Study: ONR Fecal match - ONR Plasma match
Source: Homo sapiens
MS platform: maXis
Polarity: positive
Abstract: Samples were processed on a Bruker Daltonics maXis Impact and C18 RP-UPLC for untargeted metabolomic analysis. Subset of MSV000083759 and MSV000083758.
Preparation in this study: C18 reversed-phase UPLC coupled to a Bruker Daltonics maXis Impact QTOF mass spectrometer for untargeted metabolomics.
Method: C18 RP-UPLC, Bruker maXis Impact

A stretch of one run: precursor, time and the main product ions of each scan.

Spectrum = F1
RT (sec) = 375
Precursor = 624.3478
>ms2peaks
255.2104; 8.5
477.9889; 4.5
540.0055; 10.5
558.0164; 3.6
622.0284; 100.0

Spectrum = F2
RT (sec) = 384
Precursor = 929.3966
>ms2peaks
173.0773; 5.5
217.1055; 10.3
437.1851; 4.7
929.4025; 100.0

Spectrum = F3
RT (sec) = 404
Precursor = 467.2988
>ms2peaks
464.2706; 8.2
465.2802; 17.2
467.3002; 100.0

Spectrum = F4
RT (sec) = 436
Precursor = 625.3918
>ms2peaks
331.9524; 3.0
475.9944; 3.3
477.9883; 4.0
540.0043; 11.4
558.0176; 3.7
622.0292; 100.0
623.0305; 20.1
625.3946; 3.0

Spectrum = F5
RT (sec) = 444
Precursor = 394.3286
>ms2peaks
327.1798; 9.3
394.3267; 100.0

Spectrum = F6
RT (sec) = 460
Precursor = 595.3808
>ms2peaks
593.3585; 4.4
595.3797; 100.0

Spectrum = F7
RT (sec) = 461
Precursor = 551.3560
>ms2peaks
550.6269; 31.2
551.3554; 100.0
551.6393; 11.9

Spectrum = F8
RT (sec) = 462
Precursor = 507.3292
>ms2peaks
124.0455; 3.6
507.3289; 100.0

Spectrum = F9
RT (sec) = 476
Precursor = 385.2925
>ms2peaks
175.1465; 4.4
297.2754; 7.7
324.3256; 13.2
355.2147; 4.6
385.2914; 100.0

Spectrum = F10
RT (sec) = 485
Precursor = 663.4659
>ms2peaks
345.2449; 3.0
425.2862; 3.7
663.4658; 100.0

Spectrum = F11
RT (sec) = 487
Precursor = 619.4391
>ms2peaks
269.9351; 2.7
289.9402; 3.9
290.9262; 3.2
291.9324; 3.3
292.9248; 3.2
311.9456; 2.9
321.2430; 2.8
329.9574; 3.9
331.9541; 6.5
345.2400; 3.2
351.9589; 10.3
352.9423; 3.2
353.9574; 6.0
393.9695; 14.3
395.9651; 3.7
411.9813; 3.3
413.9773; 8.9
415.9722; 13.6
455.9858; 11.7
457.9834; 6.7
475.9931; 16.2
477.9868; 35.0
478.9902; 4.5
540.0051; 83.5
541.0086; 8.0
558.0153; 29.0
602.0244; 3.6
619.4404; 100.0

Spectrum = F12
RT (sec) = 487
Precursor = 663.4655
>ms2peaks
136.0608; 9.1
343.2240; 6.5
345.2376; 7.4
517.5491; 4.5
663.4654; 100.0

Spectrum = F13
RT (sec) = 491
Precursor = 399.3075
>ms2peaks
296.2883; 3.2
311.2916; 12.8
312.2995; 4.8
343.2283; 3.5
399.3070; 100.0

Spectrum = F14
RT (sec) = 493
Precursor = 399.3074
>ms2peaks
311.2910; 11.7
312.2992; 3.6
343.2183; 8.0
399.3072; 100.0

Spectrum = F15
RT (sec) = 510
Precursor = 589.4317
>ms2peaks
80.9478; 3.1
198.8620; 3.0
200.9555; 3.3
519.2606; 5.4
520.2596; 3.4
587.5495; 39.6
589.4295; 100.0

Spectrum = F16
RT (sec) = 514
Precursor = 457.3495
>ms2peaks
343.2201; 18.4
345.2387; 2.5
457.3495; 100.0

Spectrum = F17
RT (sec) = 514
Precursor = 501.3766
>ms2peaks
498.2862; 9.9
499.3293; 4.3
501.3755; 100.0

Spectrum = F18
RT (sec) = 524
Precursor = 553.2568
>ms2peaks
419.1835; 4.0
550.6292; 100.0
551.6313; 45.9
553.2543; 85.5

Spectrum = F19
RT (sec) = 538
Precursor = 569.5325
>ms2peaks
113.0776; 2.8
123.0416; 3.3
140.0680; 3.6
193.0857; 2.7
197.0768; 3.4
251.1216; 2.6
277.1350; 3.0
279.1227; 3.5
281.2944; 2.8
282.2761; 8.0
283.2848; 6.5
310.3059; 3.0
311.3145; 11.0
312.3147; 3.7
314.2896; 4.2
317.2427; 6.4
327.3386; 3.0
331.2988; 3.6
533.2983; 4.0
535.3332; 11.3
536.3365; 3.7
551.5262; 7.0
553.5303; 3.3
566.6326; 4.0
567.2842; 2.7
567.3530; 3.9
569.5320; 100.0

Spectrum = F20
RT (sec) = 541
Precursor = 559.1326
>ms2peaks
256.8216; 3.3
277.1368; 3.2
339.2434; 3.0
357.0653; 3.1
557.3820; 2.7
559.1318; 100.0

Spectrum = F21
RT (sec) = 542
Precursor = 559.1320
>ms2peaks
285.0066; 3.1
497.2867; 2.9
557.3792; 2.9
559.1315; 100.0

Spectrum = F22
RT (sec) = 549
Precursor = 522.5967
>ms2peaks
519.3849; 5.2
522.5976; 100.0

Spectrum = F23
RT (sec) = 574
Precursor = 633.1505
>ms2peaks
123.0414; 1.8
149.0435; 1.4
181.0815; 1.4
184.8854; 1.3
221.1153; 1.2
224.0595; 2.8
283.2624; 1.7
285.0062; 3.4
299.0625; 1.6
301.0641; 1.3
355.0688; 2.7
356.0712; 2.6
357.0675; 7.4
359.0533; 1.1
361.0237; 1.2
373.1009; 1.7
631.3271; 1.5
631.4495; 1.7
633.1489; 100.0

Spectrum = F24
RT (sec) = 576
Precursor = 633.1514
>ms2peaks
80.9484; 1.5
91.0563; 1.5
140.0663; 1.5
184.8875; 2.1
207.0318; 1.4
223.0636; 2.5
224.0617; 2.4
225.0391; 2.1
242.8474; 1.7
267.0008; 1.5
283.0470; 2.0
285.0088; 3.1
287.0035; 1.4
299.0652; 1.9
343.0186; 1.6
355.0692; 3.9
356.0727; 1.7
357.0642; 3.5
358.0610; 2.3
361.0258; 1.5
371.0948; 2.9
633.1497; 100.0

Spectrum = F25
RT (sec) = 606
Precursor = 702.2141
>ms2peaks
149.0442; 13.6
223.0612; 37.4
224.0607; 14.6
225.0433; 9.8
251.0931; 6.7
266.9951; 10.9
281.0504; 15.2
282.0511; 7.8
284.8143; 7.1
285.0117; 24.1
286.0111; 9.9
299.0606; 37.6
300.0622; 16.7
301.0565; 7.1
341.0163; 22.7
342.0137; 12.0
355.0683; 100.0
356.0704; 34.2
357.0641; 26.2
358.0645; 11.7
359.0288; 33.3
360.0285; 20.4
361.0219; 8.9
371.1037; 21.0
373.0953; 9.4
429.0898; 19.6
430.0922; 9.1
431.0870; 11.2

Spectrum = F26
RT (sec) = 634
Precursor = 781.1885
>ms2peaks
132.9864; 1.1
223.0632; 5.0
224.0645; 1.3
267.0024; 1.5
281.0482; 2.1
283.0476; 1.5
284.8127; 1.3
287.0087; 1.5
297.0807; 1.5
299.0638; 3.0
300.0591; 1.4
301.0581; 2.0
341.0174; 1.2
342.7724; 1.3
343.0130; 1.5
355.0689; 6.9
356.0695; 3.0
357.0687; 7.8
358.0750; 1.1
359.0250; 3.2
372.1014; 1.6
373.1043; 2.4
374.0969; 2.0
429.0891; 1.8
430.0880; 1.8
431.0881; 1.2
781.1890; 100.0

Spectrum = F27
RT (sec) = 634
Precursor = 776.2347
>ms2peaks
149.0428; 11.7
223.0630; 32.0
224.0627; 10.9
225.0424; 11.5
266.9963; 9.0
281.0521; 19.4
282.0508; 7.7
285.0089; 31.2
286.0105; 7.8
297.0829; 9.5
299.0598; 34.4
300.0628; 11.4
301.0606; 9.5
341.0204; 16.4
342.0256; 8.2
355.0687; 100.0
356.0704; 39.4
357.0669; 34.2
358.0650; 6.5
359.0273; 30.5
360.0262; 12.5
371.0988; 35.1
372.1015; 17.6
415.0348; 7.3
429.0897; 26.0
430.0903; 14.8
445.1142; 10.4
446.1165; 7.3

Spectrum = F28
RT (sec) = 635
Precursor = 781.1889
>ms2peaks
73.0486; 2.1
107.9639; 2.0
149.0452; 3.2
223.0659; 2.3
223.8778; 1.4
225.0619; 2.0
281.0483; 2.5
282.0491; 1.5
284.8138; 1.7
285.0095; 1.8
298.0877; 1.8
299.0634; 4.8
301.0580; 3.8
342.0143; 2.1
342.7706; 1.6
343.0173; 2.1
355.0671; 7.8
356.0690; 5.7
357.0688; 7.2
359.0292; 2.1
360.0273; 3.9
371.0999; 2.2
372.1014; 3.2
373.1005; 2.1
374.0984; 2.0
429.0928; 2.7
431.0889; 2.2
781.1885; 100.0

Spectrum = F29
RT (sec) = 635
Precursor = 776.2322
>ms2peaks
149.0419; 8.3
167.0564; 8.3
223.0623; 44.3
224.0614; 12.6
225.0398; 12.8
266.9946; 12.9
281.0508; 24.3
285.0097; 14.3
297.0824; 17.7
299.0603; 45.6
300.0599; 14.6
341.0160; 12.2
342.0170; 7.0
343.0173; 6.9
355.0705; 100.0
356.0707; 37.1
357.0709; 17.3
359.0275; 19.6
360.0325; 15.5
361.0201; 9.7
371.1002; 46.5
372.1021; 17.6
373.1057; 7.1
415.0309; 6.5
417.0210; 6.0
429.0916; 27.7
430.0907; 11.6
445.1242; 13.4

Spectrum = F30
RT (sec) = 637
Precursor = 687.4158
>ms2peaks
80.9468; 6.3
179.0658; 4.9
190.9061; 4.7
209.0773; 5.5
255.1162; 4.3
284.8126; 6.6
342.7720; 3.3
385.1917; 3.3
409.2377; 3.7
685.3353; 4.0
685.4364; 36.4
685.5790; 4.2
687.4136; 100.0
